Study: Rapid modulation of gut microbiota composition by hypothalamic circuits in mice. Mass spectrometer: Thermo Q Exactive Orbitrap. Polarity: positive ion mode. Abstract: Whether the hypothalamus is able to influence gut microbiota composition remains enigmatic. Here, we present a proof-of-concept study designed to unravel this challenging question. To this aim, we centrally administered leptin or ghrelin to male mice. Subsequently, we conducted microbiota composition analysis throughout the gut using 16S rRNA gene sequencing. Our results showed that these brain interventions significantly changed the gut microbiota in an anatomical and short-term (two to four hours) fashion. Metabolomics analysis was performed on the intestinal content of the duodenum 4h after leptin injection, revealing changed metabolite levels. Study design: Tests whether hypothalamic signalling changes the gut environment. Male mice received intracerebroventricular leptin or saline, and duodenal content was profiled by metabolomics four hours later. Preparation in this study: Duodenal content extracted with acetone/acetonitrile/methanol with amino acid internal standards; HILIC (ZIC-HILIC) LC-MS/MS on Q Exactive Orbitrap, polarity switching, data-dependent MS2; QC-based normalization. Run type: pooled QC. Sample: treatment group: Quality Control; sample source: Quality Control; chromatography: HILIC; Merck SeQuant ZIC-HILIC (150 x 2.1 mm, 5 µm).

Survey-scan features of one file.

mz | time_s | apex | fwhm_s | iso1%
232.1403 | 1090 | 4.7e5 | 13 | -
291.1847 | 1090 | 2.2e5 | 13 | -
199.1429 | 1090 | 1.5e5 | 13 | -
345.2131 | 1090 | 4.4e4 | 13 | -
74.0965 | 1093 | 1.8e6 | 221 | -
305.1815 | 1093 | 2.1e5 | 16 | -
83.0805 | 1093 | 1.5e5 | 96 | -
202.1914 | 1093 | 9.0e4 | 13 | -
332.1923 | 1093 | 7.7e4 | 16 | -
158.9640 | 1093 | 7.1e4 | 183 | -
240.1317 | 1096 | 2.7e5 | 13 | -
347.2032 | 1096 | 1.3e5 | 13 | -
348.0699 | 1096 | 4.2e4 | 164 | -
165.0509 | 1096 | 3.9e4 | 102 | -
267.1715 | 1096 | 3.9e4 | 32 | -
289.1615 | 1103 | 2.5e5 | 13 | -
74.0601 | 1106 | 1.2e6 | 440 | -
72.0809 | 1106 | 7.1e5 | 77 | -
114.0624 | 1106 | 4.1e5 | 67 | -
270.1422 | 1106 | 3.9e5 | 13 | -
303.1772 | 1106 | 2.3e5 | 13 | -
572.2426 | 1106 | 1.2e5 | 13 | -
92.0592 | 1106 | 8.0e4 | 16 | -
245.1606 | 1106 | 4.7e4 | 99 | -
179.1178 | 1106 | 4.6e4 | 103 | -
181.0971 | 1106 | 4.3e4 | 58 | -
235.1188 | 1106 | 4.0e4 | 109 | -
116.0666 | 1106 | 3.7e4 | 58 | -
214.1549 | 1106 | 3.6e4 | 51 | -
161.1284 | 1109 | 1.2e6 | 13 | 7
204.1342 | 1109 | 5.3e5 | 16 | -
139.0978 | 1109 | 2.8e5 | 19 | -
144.1019 | 1109 | 2.7e5 | 29 | -
122.0708 | 1109 | 6.0e4 | 32 | -
264.1202 | 1109 | 4.4e4 | 58 | -
247.1010 | 1109 | 4.2e4 | 67 | -
149.0822 | 1109 | 3.6e4 | 74 | -
355.2835 | 1109 | 3.5e4 | 71 | -
319.1719 | 1112 | 6.6e4 | 13 | -
346.2082 | 1112 | 6.5e4 | 22 | -
